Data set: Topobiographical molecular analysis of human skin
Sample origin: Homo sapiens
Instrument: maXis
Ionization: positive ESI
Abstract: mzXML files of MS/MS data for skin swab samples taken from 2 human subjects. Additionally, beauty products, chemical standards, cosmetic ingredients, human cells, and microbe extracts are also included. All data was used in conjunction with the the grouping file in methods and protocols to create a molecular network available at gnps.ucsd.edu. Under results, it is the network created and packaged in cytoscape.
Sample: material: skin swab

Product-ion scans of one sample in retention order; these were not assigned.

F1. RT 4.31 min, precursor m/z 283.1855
[107.0496, 100] | [108.0541, 18] | [116.9977, 7] | [133.0647, 11] | [135.1135, 8] | [139.9679, 6] | [147.0815, 7] | [185.0561, 7] | [189.1279, 25] | [190.1278, 5] | [192.9245, 7] | [222.0635, 6] | [268.2680, 6]

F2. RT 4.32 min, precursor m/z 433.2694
[85.0260, 3] | [117.0718, 4] | [122.0949, 3] | [125.0928, 5] | [135.0822, 3] | [155.1017, 3] | [159.1212, 3] | [171.1013, 8] | [181.1257, 3] | [189.1118, 7] | [227.1279, 87] | [227.1704, 4] | [228.1310, 9] | [245.1392, 64] | [246.1409, 10] | [255.2076, 6] | [256.2167, 5] | [273.2137, 5] | [275.1597, 4] | [395.1200, 4] | [397.2203, 31] | [398.2236, 10] | [415.2337, 100] | [416.2361, 23] | [417.2336, 7] | [418.2467, 5] | [431.2006, 6] | [431.2397, 9]

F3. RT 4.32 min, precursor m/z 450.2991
[97.1029, 7] | [101.0987, 6] | [107.0860, 6] | [117.0686, 6] | [125.0981, 16] | [137.0952, 7] | [145.1113, 6] | [153.0214, 6] | [164.0798, 6] | [227.1268, 62] | [228.1369, 9] | [233.1879, 6] | [245.1370, 57] | [246.1411, 10] | [255.2124, 6] | [273.2227, 9] | [276.0508, 6] | [295.2176, 7] | [334.1311, 6] | [381.2383, 6] | [391.0639, 6] | [393.2017, 6] | [397.2229, 30] | [415.2321, 100] | [416.2378, 20] | [417.2571, 10] | [433.2513, 10] | [447.2060, 6]

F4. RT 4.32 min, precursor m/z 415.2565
[109.1013, 17] | [125.0993, 20] | [131.0858, 18] | [159.0736, 16] | [171.1015, 65] | [181.1257, 16] | [189.1106, 49] | [205.1922, 17] | [218.0876, 16] | [221.1725, 16] | [227.1249, 100] | [228.1213, 18] | [229.1284, 17] | [240.1799, 16] | [261.1050, 14] | [277.1917, 17] | [332.0520, 16] | [344.1851, 16] | [359.2591, 18] | [362.2158, 19] | [379.2474, 11] | [383.2480, 18] | [395.2465, 16] | [397.2264, 22] | [398.2284, 32] | [413.1821, 12] | [413.2282, 14]

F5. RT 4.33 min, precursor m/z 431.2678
[97.1021, 9] | [107.0843, 5] | [108.0903, 3] | [113.0615, 2] | [117.0686, 3] | [125.0971, 8] | [135.0788, 3] | [143.1065, 3] | [145.1041, 3] | [146.0877, 3] | [147.1204, 2] | [149.0267, 2] | [171.1005, 11] | [177.0868, 3] | [189.1093, 10] | [203.0901, 3] | [225.1045, 3] | [227.1277, 67] | [228.1318, 10] | [245.1375, 64] | [246.1420, 4] | [249.1827, 3] | [256.2209, 4] | [389.1006, 3] | [397.2251, 22] | [398.2276, 7] | [415.2328, 100] | [416.2363, 16]

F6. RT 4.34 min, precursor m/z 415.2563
[105.0669, 30] | [107.0859, 28] | [114.0572, 28] | [121.0601, 31] | [131.0926, 32] | [146.0995, 30] | [167.0645, 30] | [171.1018, 73] | [175.1079, 28] | [189.1109, 48] | [223.2082, 39] | [227.1278, 100] | [236.2367, 34] | [263.1408, 32] | [279.2475, 32] | [288.1379, 28] | [295.1627, 28] | [319.2831, 35] | [337.2818, 31] | [352.0712, 35] | [361.2323, 31] | [373.2410, 30] | [379.2453, 48] | [381.2646, 45] | [383.2009, 30] | [397.2225, 35] | [398.2183, 34] | [413.0228, 31]

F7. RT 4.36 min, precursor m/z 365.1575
[115.0701, 48] | [128.9909, 44] | [159.1136, 40] | [167.0728, 50] | [168.0688, 42] | [175.0342, 48] | [197.1194, 42] | [217.2016, 40] | [237.1006, 42] | [238.1044, 42] | [251.0974, 40] | [257.1221, 48] | [268.1439, 38] | [285.2865, 48] | [297.1814, 40] | [311.1997, 44] | [318.0658, 40] | [327.1861, 28] | [345.1946, 36] | [346.2017, 40] | [363.1317, 42] | [363.2074, 100]

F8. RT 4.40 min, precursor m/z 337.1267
[105.0711, 60] | [117.0686, 54] | [142.0761, 66] | [146.0732, 66] | [149.1190, 69] | [167.0986, 57] | [195.1010, 57] | [201.0073, 60] | [240.9507, 57] | [272.1798, 66] | [276.1631, 60] | [334.2074, 60] | [335.1829, 100]

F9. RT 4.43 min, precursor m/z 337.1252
[110.0710, 64] | [133.0872, 74] | [213.0433, 61] | [243.1062, 64] | [257.0901, 77] | [257.2399, 71] | [282.1485, 68] | [287.1329, 64] | [295.1966, 61] | [297.0544, 71] | [300.1911, 61] | [318.1649, 68] | [319.2296, 61] | [319.6561, 64] | [320.0685, 64] | [320.2202, 55] | [322.2026, 77] | [333.1102, 71] | [335.1828, 100]

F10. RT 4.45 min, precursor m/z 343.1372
[95.0857, 10] | [103.0531, 11] | [105.0331, 39] | [106.0396, 11] | [133.0659, 18] | [139.0753, 10] | [143.1087, 14] | [149.0606, 11] | [155.1075, 15] | [163.0747, 100] | [164.0795, 26] | [165.0514, 10] | [175.1462, 10] | [179.1403, 11] | [184.0673, 11] | [201.1510, 10] | [211.0834, 10] | [219.8644, 10] | [229.0771, 10] | [235.1623, 12] | [242.0441, 11] | [264.1157, 12] | [269.1998, 10] | [278.1356, 13] | [285.0772, 21] | [293.2085, 16] | [296.0720, 12] | [313.0727, 19]

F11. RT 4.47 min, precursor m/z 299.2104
[111.1151, 7] | [115.0723, 7] | [123.0667, 8] | [125.0985, 15] | [135.1134, 7] | [169.1195, 8] | [177.1581, 8] | [182.1116, 17] | [183.1756, 9] | [236.2382, 15] | [240.1181, 7] | [240.2398, 8] | [243.1808, 7] | [245.0540, 8] | [246.2131, 8] | [248.2386, 16] | [249.2199, 18] | [254.2418, 7] | [257.2467, 24] | [258.2578, 7] | [263.1892, 7] | [264.2372, 12] | [266.2470, 100] | [269.1150, 7] | [275.2595, 18] | [276.2698, 9] | [284.2559, 14] | [288.9958, 7]

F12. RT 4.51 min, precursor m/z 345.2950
[95.0858, 5] | [105.0333, 16] | [107.0325, 5] | [118.0840, 6] | [151.1115, 5] | [155.1066, 6] | [163.0740, 23] | [164.0747, 6] | [174.9896, 5] | [193.1232, 6] | [195.9489, 5] | [207.1791, 6] | [225.1835, 10] | [226.2166, 100] | [227.2170, 17] | [237.1023, 5] | [275.1332, 5] | [282.1154, 13] | [329.2104, 7] | [331.0346, 6] | [343.1184, 5]

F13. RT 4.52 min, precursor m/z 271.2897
[101.0607, 9] | [145.0992, 8] | [153.0877, 6] | [167.1037, 6] | [183.9325, 7] | [186.0145, 9] | [201.0833, 7] | [229.2095, 6] | [240.1920, 6] | [240.2311, 100] | [241.2352, 14] | [243.2211, 6] | [254.2464, 13] | [255.2448, 6]

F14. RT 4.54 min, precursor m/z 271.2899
[171.1761, 9] | [176.9650, 9] | [193.9779, 9] | [196.1827, 10] | [226.1825, 10] | [229.1132, 8] | [236.1481, 12] | [240.0965, 8] | [240.2321, 100] | [241.2340, 18] | [242.2411, 13] | [243.2460, 8] | [251.2050, 6] | [254.2446, 8] | [255.0700, 9] | [256.1921, 9]

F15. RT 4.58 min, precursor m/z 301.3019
[105.0303, 2] | [107.0510, 2] | [109.1013, 2] | [161.0985, 2] | [177.0920, 2] | [183.1783, 2] | [189.0202, 2] | [189.1624, 2] | [213.0377, 2] | [227.0984, 2] | [239.2409, 2] | [239.9395, 3] | [240.2316, 100] | [241.2358, 17] | [242.2406, 1] | [247.1644, 2] | [257.2498, 2] | [258.2519, 2] | [260.1116, 3] | [278.6997, 2] | [282.0052, 2] | [284.1327, 2] | [285.1188, 2] | [286.0864, 2] | [299.2209, 2]

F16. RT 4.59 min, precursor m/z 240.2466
[105.0348, 86] | [163.0758, 100] | [164.0772, 76] | [164.9825, 90] | [168.9903, 66] | [172.0277, 69] | [181.0855, 66] | [206.1073, 69] | [207.1104, 66] | [215.1059, 90] | [237.1040, 69]

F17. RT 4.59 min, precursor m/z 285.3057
[103.0753, 8] | [106.0863, 15] | [107.0880, 8] | [109.0992, 8] | [111.1165, 9] | [135.1146, 6] | [138.0876, 7] | [139.1175, 7] | [139.9771, 8] | [152.0122, 8] | [159.9775, 9] | [163.1490, 7] | [183.0732, 6] | [187.1171, 9] | [189.1323, 7] | [199.0726, 9] | [200.1288, 8] | [202.0233, 7] | [203.1013, 7] | [209.1353, 8] | [215.1759, 7] | [233.2181, 8] | [240.2317, 100] | [241.2352, 31] | [242.2357, 7] | [250.0621, 10] | [266.2558, 6] | [283.1181, 6]

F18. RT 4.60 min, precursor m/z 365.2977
[95.0838, 23] | [110.0732, 22] | [126.0528, 45] | [160.0052, 19] | [167.1448, 20] | [239.0533, 20] | [240.2303, 35] | [262.2142, 100] | [283.1214, 21] | [294.1116, 19] | [303.1542, 19] | [307.2708, 62] | [308.1210, 20] | [318.2464, 19] | [320.1293, 19] | [348.9261, 19] | [362.7701, 19] | [363.2137, 34] | [363.2569, 27] | [363.2910, 25]

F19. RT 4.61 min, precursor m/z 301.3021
[99.0422, 4] | [113.0639, 5] | [121.0985, 8] | [147.0769, 5] | [167.1449, 4] | [229.0862, 4] | [231.1430, 4] | [240.2322, 100] | [241.2348, 15] | [242.2422, 4] | [259.2466, 5] | [265.1762, 3] | [274.8925, 4]

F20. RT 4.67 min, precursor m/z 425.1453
[147.0794, 37] | [153.0903, 35] | [193.0984, 39] | [199.1485, 41] | [223.1193, 35] | [229.1224, 41] | [235.0984, 37] | [241.0835, 37] | [249.1450, 35] | [265.0602, 41] | [275.1300, 37] | [305.1480, 44] | [332.2259, 35] | [394.1211, 39] | [395.0741, 35] | [398.8277, 35] | [405.1764, 30] | [409.2619, 37] | [410.0959, 100] | [411.1012, 56] | [413.0756, 35] | [422.2500, 35] | [423.1493, 56] | [423.2302, 61] | [423.2729, 33]

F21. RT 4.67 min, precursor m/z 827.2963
[125.0564, 5] | [130.0726, 5] | [141.0967, 7] | [148.0817, 5] | [226.1348, 6] | [243.0291, 5] | [277.1784, 5] | [286.1639, 5] | [306.1908, 8] | [395.0737, 35] | [396.0785, 8] | [425.1181, 100] | [425.1844, 5] | [426.1225, 20] | [427.1301, 8] | [435.2668, 5] | [448.2708, 5] | [458.2302, 6] | [487.1838, 5] | [565.3588, 5] | [594.9556, 5] | [610.6782, 6] | [628.8622, 5] | [661.8760, 6] | [672.1608, 5] | [677.3718, 6] | [711.5079, 5] | [804.4393, 6]

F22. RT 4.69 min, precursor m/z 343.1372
[104.0079, 17] | [105.0328, 47] | [115.0808, 20] | [121.0973, 17] | [125.0252, 16] | [133.0653, 41] | [141.0906, 16] | [153.0201, 36] | [163.0763, 100] | [164.0721, 16] | [180.1130, 15] | [187.0682, 15] | [239.0667, 21] | [240.0750, 20] | [240.2321, 53] | [241.2315, 31] | [249.0602, 18] | [253.0926, 16] | [254.0601, 16] | [271.0657, 16] | [283.0914, 16] | [285.0731, 27] | [291.1970, 27] | [299.0867, 23] | [303.0435, 15] | [309.0869, 22] | [310.0877, 16] | [327.0890, 16]

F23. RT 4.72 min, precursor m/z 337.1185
[144.9628, 28] | [149.0607, 34] | [221.1221, 28] | [221.2256, 40] | [223.0984, 32] | [231.0493, 31] | [235.1227, 28] | [239.9776, 51] | [259.0769, 28] | [281.1212, 31] | [293.2054, 29] | [296.0447, 29] | [300.2948, 29] | [305.1966, 31] | [316.2741, 28] | [321.1760, 31] | [334.2873, 37] | [335.1742, 28] | [335.2176, 100]

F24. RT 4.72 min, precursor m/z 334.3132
[99.0443, 20] | [102.0505, 14] | [105.0338, 36] | [109.1035, 17] | [137.1292, 15] | [149.0592, 100] | [150.0601, 17] | [159.0661, 15] | [185.1210, 20] | [191.1007, 17] | [208.8998, 15] | [209.0751, 20] | [211.1385, 15] | [217.0642, 17] | [233.2214, 15] | [235.0132, 18] | [239.2319, 15] | [244.0034, 17] | [251.1292, 15] | [271.1936, 15] | [275.0015, 16] | [280.2667, 13] | [298.2751, 40] | [299.2761, 16] | [309.0608, 15] | [312.1156, 15] | [316.2845, 90] | [317.2855, 35]

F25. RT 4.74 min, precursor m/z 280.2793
[107.0716, 62] | [128.0602, 74] | [135.0765, 56] | [154.9384, 68] | [167.0859, 56] | [171.0930, 62] | [183.0870, 59] | [201.1033, 71] | [208.0300, 56] | [213.9151, 68] | [234.0176, 56] | [234.1818, 56] | [250.2444, 56] | [262.2453, 65] | [265.1866, 74] | [278.1789, 59] | [278.2431, 100]

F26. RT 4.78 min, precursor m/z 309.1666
[99.0442, 40] | [116.0618, 35] | [117.0695, 35] | [121.0622, 57] | [125.0963, 41] | [133.0649, 71] | [137.0625, 59] | [155.0669, 54] | [164.8726, 36] | [165.0718, 38] | [167.0831, 38] | [172.0876, 57] | [181.0667, 57] | [185.0991, 57] | [203.1066, 36] | [205.0648, 59] | [206.0872, 44] | [215.1074, 81] | [229.0902, 89] | [235.0721, 57] | [249.0910, 41] | [249.1302, 56] | [266.2232, 38] | [268.0104, 36] | [270.0485, 36] | [277.1223, 63] | [291.0576, 40] | [307.1894, 100]

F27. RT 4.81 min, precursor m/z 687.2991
[109.1013, 68] | [129.1016, 68] | [151.1090, 82] | [155.0323, 68] | [155.0669, 71] | [170.0827, 71] | [187.1143, 75] | [191.1033, 75] | [199.1007, 86] | [237.1696, 68] | [275.0803, 71] | [317.0915, 71] | [342.1813, 89] | [345.1335, 71] | [347.1309, 68] | [347.6978, 89] | [366.8922, 71] | [377.2386, 68] | [385.2196, 68] | [409.1611, 68] | [441.2558, 71] | [463.9590, 75] | [479.9872, 68] | [495.7074, 100] | [563.0020, 82] | [633.3470, 79] | [634.3481, 79] | [666.4255, 82]

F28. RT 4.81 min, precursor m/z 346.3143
[111.0390, 11] | [113.0608, 17] | [133.8568, 9] | [145.0147, 18] | [155.0680, 21] | [163.0273, 10] | [163.0795, 9] | [164.0288, 8] | [167.9993, 9] | [215.0854, 9] | [227.2010, 100] | [227.2390, 9] | [228.2026, 19] | [238.1013, 14] | [241.2426, 16] | [251.0737, 10] | [260.1019, 15] | [291.0713, 11] | [322.1172, 9] | [328.3163, 6] | [344.1313, 64]

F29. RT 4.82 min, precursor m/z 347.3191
[118.9996, 9] | [120.0995, 7] | [139.0097, 7] | [145.0202, 7] | [149.0170, 7] | [151.0333, 7] | [155.0733, 6] | [223.0906, 8] | [226.2244, 7] | [227.2003, 100] | [228.2032, 18] | [229.1584, 7] | [240.2383, 7] | [243.1220, 7] | [251.1025, 7] | [281.2112, 8] | [285.2195, 8] | [343.1014, 7] | [345.1367, 8]

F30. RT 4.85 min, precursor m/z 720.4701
[127.1123, 7] | [133.0965, 8] | [170.1034, 9] | [257.1508, 8] | [261.1386, 8] | [270.2776, 12] | [288.2890, 79] | [289.2908, 37] | [313.0719, 7] | [317.0703, 8] | [343.0866, 7] | [345.0606, 8] | [361.0952, 7] | [388.0639, 7] | [403.1001, 59] | [404.1068, 14] | [418.1133, 7] | [425.0857, 11] | [433.1501, 100] | [434.1473, 30] | [455.1299, 10] | [475.2728, 7] | [486.7798, 8] | [513.1571, 8] | [543.8870, 7] | [603.7748, 8] | [679.4323, 7] | [716.3381, 7]

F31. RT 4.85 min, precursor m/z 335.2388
[105.0321, 70] | [137.0987, 74] | [150.0619, 74] | [151.0723, 74] | [164.1178, 85] | [178.1623, 81] | [191.1059, 70] | [200.1764, 78] | [212.2460, 78] | [221.9653, 74] | [225.1162, 96] | [253.1841, 70] | [263.1375, 70] | [279.2389, 48] | [288.2337, 63] | [316.1468, 74] | [316.2846, 100] | [317.1232, 70] | [317.1619, 70] | [333.2071, 100]

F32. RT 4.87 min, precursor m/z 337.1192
[132.9727, 15] | [133.0805, 15] | [177.1290, 16] | [195.1371, 14] | [203.1241, 14] | [211.1094, 17] | [214.0953, 14] | [248.1010, 17] | [270.8922, 14] | [311.0514, 15] | [319.1803, 20] | [334.2799, 10] | [335.1239, 14] | [335.1800, 12] | [335.2207, 100] | [335.3014, 13]

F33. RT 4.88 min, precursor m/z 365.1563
[101.0247, 61] | [133.9788, 53] | [161.0985, 67] | [187.1470, 67] | [199.0250, 53] | [243.0959, 64] | [244.1026, 100] | [249.1606, 53] | [292.1918, 56] | [363.1660, 58]

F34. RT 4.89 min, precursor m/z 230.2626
[95.0878, 35] | [100.9318, 26] | [105.0344, 46] | [114.9679, 25] | [135.9444, 26] | [144.1501, 25] | [145.9322, 30] | [149.9115, 30] | [149.9408, 25] | [167.9504, 26] | [171.1008, 27] | [181.9519, 25] | [184.1511, 29] | [186.9567, 25] | [188.1276, 30] | [199.1177, 32] | [202.0093, 26] | [204.9730, 30] | [207.1105, 34] | [212.2387, 40] | [213.1104, 27] | [213.2354, 22] | [215.0681, 27] | [223.0421, 31] | [228.2668, 100]

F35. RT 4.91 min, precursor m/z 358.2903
[105.0317, 10] | [113.0685, 15] | [114.0488, 6] | [115.0827, 6] | [116.0684, 13] | [121.1083, 7] | [123.1186, 6] | [130.0953, 7] | [140.9858, 7] | [148.1204, 6] | [155.1042, 6] | [159.0763, 76] | [160.0841, 8] | [163.0750, 61] | [164.0835, 6] | [183.1750, 16] | [200.1992, 8] | [203.1270, 7] | [254.2453, 6] | [297.2674, 6] | [303.1648, 7] | [314.1989, 6] | [323.1867, 5] | [323.2346, 14] | [341.2433, 100] | [341.3032, 6] | [342.2476, 8] | [356.3270, 5]

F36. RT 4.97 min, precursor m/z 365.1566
[187.1470, 55] | [189.0530, 53] | [227.1343, 50] | [230.1164, 58] | [233.1696, 63] | [243.1017, 50] | [247.0842, 61] | [261.1097, 55] | [303.1300, 53] | [348.2470, 92] | [363.2493, 100]

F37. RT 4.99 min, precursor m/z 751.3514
[123.0809, 8] | [131.0857, 8] | [137.0569, 9] | [143.0849, 8] | [175.1105, 9] | [194.1034, 9] | [206.0302, 8] | [210.1629, 9] | [225.1342, 10] | [251.1289, 8] | [285.1187, 9] | [338.1222, 11] | [348.8220, 8] | [354.1970, 8] | [369.1844, 9] | [404.4254, 9] | [419.2930, 9] | [433.2158, 8] | [437.1940, 100] | [438.1981, 19] | [445.2532, 8] | [451.2303, 8] | [460.0318, 11] | [469.0734, 8] | [476.2788, 8] | [554.0044, 8] | [555.7794, 8] | [682.9244, 10]

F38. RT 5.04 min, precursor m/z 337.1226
[143.1039, 41] | [158.0520, 49] | [171.0979, 43] | [206.0529, 41] | [239.1454, 45] | [250.0462, 47] | [295.0840, 39] | [317.1799, 51] | [321.3148, 41] | [335.2126, 100]

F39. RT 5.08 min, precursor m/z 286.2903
[97.0656, 5] | [97.9688, 5] | [103.0742, 11] | [113.0593, 5] | [123.1129, 5] | [165.1255, 5] | [165.1664, 5] | [167.1037, 5] | [176.1486, 5] | [197.1780, 5] | [202.1617, 5] | [211.0949, 5] | [217.1928, 5] | [224.1240, 5] | [233.0663, 5] | [238.2525, 12] | [241.2261, 6] | [246.9137, 6] | [250.2506, 23] | [251.1972, 7] | [251.2472, 5] | [253.1462, 5] | [262.1470, 6] | [268.2636, 100] | [269.2669, 20] | [270.2675, 6]

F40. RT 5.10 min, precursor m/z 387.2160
[91.0562, 7] | [105.0710, 7] | [127.1101, 6] | [175.0159, 14] | [176.0140, 5] | [177.1237, 6] | [207.0988, 8] | [227.0414, 6] | [231.0732, 6] | [275.0612, 14] | [291.2341, 6] | [329.1803, 5] | [331.0055, 7] | [331.0516, 7] | [331.1304, 100] | [332.1332, 18] | [333.1362, 5] | [385.2313, 9] | [385.3817, 4]

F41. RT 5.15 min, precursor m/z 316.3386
[105.0363, 10] | [106.0869, 10] | [107.0879, 14] | [111.1202, 11] | [125.0896, 11] | [135.0463, 10] | [139.1127, 10] | [141.1249, 11] | [149.0120, 11] | [149.0591, 100] | [150.0640, 21] | [160.9646, 11] | [175.1473, 11] | [177.0863, 7] | [195.9626, 12] | [219.1632, 10] | [254.9905, 10] | [271.1309, 12] | [278.2153, 7] | [279.2243, 7] | [282.2805, 9] | [296.2360, 12] | [300.2601, 11] | [300.2928, 20] | [314.3147, 7]

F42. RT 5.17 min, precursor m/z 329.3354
[95.0817, 6] | [100.1174, 8] | [105.0351, 5] | [119.0862, 7] | [137.1289, 8] | [149.0596, 26] | [187.1467, 7] | [210.1310, 8] | [231.2104, 5] | [243.0472, 8] | [259.2078, 8] | [265.9052, 8] | [268.2634, 100] | [269.2638, 13] | [270.2690, 5] | [280.2048, 7] | [286.2844, 11] | [287.2945, 6] | [293.2093, 6] | [295.2282, 9] | [313.2193, 6]

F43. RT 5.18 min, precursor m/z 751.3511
[119.0905, 4] | [135.0739, 3] | [135.1016, 4] | [153.0654, 3] | [161.0226, 3] | [194.1244, 3] | [209.1177, 5] | [226.9443, 3] | [233.1389, 4] | [265.0726, 3] | [289.1779, 4] | [298.1037, 3] | [335.1852, 3] | [337.1064, 15] | [337.2020, 3] | [337.2408, 4] | [353.1086, 4] | [361.2017, 3] | [365.7235, 3] | [437.1946, 100] | [438.1959, 31] | [438.3658, 3] | [439.2053, 7] | [440.1951, 4] | [453.1561, 6] | [463.2564, 3] | [486.7880, 3] | [684.6600, 3]

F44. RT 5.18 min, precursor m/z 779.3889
[108.0880, 4] | [119.0840, 4] | [184.0725, 4] | [189.1238, 4] | [200.1144, 4] | [216.1157, 3] | [227.1280, 4] | [232.0958, 4] | [261.0804, 4] | [268.2614, 5] | [269.2614, 4] | [271.0620, 3] | [291.1998, 3] | [309.1964, 3] | [363.1995, 6] | [365.1324, 10] | [366.2256, 3] | [367.1975, 4] | [419.7852, 4] | [437.1953, 100] | [438.1958, 19] | [439.1977, 10] | [462.2086, 4] | [516.8065, 4] | [606.1115, 4] | [721.3726, 4] | [747.9109, 4] | [777.3851, 6]

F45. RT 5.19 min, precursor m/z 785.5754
[211.2045, 2] | [268.2635, 100] | [269.2666, 15] | [270.2707, 1] | [371.3273, 89] | [372.3302, 19] | [373.3320, 4] | [374.2889, 1]

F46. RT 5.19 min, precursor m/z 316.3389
[88.0796, 21] | [105.0332, 22] | [106.0351, 19] | [107.0859, 20] | [137.1337, 17] | [149.0596, 100] | [150.0665, 20] | [177.0893, 19] | [262.2257, 18] | [279.2408, 22] | [300.2533, 17] | [314.3278, 29]

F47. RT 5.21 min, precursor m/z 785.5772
[95.0801, 3] | [117.0687, 3] | [125.0564, 3] | [137.0594, 3] | [137.0990, 3] | [152.0540, 4] | [205.1297, 4] | [209.0838, 3] | [211.2038, 3] | [233.0818, 3] | [257.0204, 3] | [268.2645, 100] | [269.2659, 25] | [270.2751, 3] | [275.1717, 4] | [276.8311, 3] | [297.1681, 4] | [304.1835, 3] | [333.1960, 3] | [357.2498, 3] | [371.3264, 75] | [372.3303, 23] | [373.1801, 3] | [373.3250, 4] | [374.3391, 3] | [452.7822, 4] | [568.3082, 3] | [771.4369, 3]

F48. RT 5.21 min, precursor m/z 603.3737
[97.1015, 7] | [101.0908, 6] | [107.0869, 16] | [117.0702, 7] | [125.0958, 17] | [135.0805, 7] | [153.0924, 16] | [171.1009, 12] | [184.0514, 7] | [189.1098, 7] | [227.1275, 66] | [228.1317, 6] | [245.1388, 13] | [283.0816, 6] | [361.3349, 7] | [379.2122, 8] | [397.2224, 64] | [398.2251, 31] | [415.2326, 100] | [416.2366, 40] | [417.2480, 8] | [549.3159, 18] | [567.3128, 67] | [568.3213, 17] | [569.3311, 8] | [585.3297, 60] | [586.3333, 27] | [587.3351, 17]

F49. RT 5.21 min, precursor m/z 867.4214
[96.0616, 2] | [123.0392, 3] | [135.0789, 3] | [145.0275, 3] | [147.1229, 3] | [155.0696, 3] | [163.0730, 3] | [188.0540, 2] | [193.1262, 2] | [204.1115, 3] | [205.1268, 2] | [209.0752, 3] | [261.1133, 3] | [279.0585, 3] | [392.2721, 3] | [434.2474, 3] | [437.1867, 5] | [444.3020, 3] | [451.2639, 3] | [453.1689, 100] | [454.1698, 17] | [455.1644, 13] | [456.1684, 4] | [526.2972, 3] | [620.3314, 3] | [654.2671, 3] | [657.4188, 3] | [792.3282, 3]

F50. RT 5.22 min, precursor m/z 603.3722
[97.1003, 12] | [99.0443, 4] | [105.0691, 6] | [107.0863, 7] | [125.0955, 14] | [153.0913, 8] | [171.1044, 9] | [227.1269, 66] | [228.1300, 22] | [245.1364, 6] | [273.1648, 5] | [365.1414, 9] | [379.2101, 7] | [397.2209, 56] | [398.2268, 14] | [399.2307, 5] | [415.2328, 100] | [416.2361, 16] | [429.2518, 7] | [430.2378, 5] | [468.2561, 4] | [549.3028, 6] | [567.3190, 48] | [568.3221, 11] | [569.3199, 16] | [585.3271, 49] | [586.3317, 12] | [587.3416, 5]

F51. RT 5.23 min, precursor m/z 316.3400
[105.0317, 33] | [106.0871, 49] | [149.0596, 100] | [150.0712, 22] | [155.1810, 20] | [222.1138, 19] | [261.2031, 22] | [265.1718, 17] | [279.2261, 16] | [305.1204, 17]
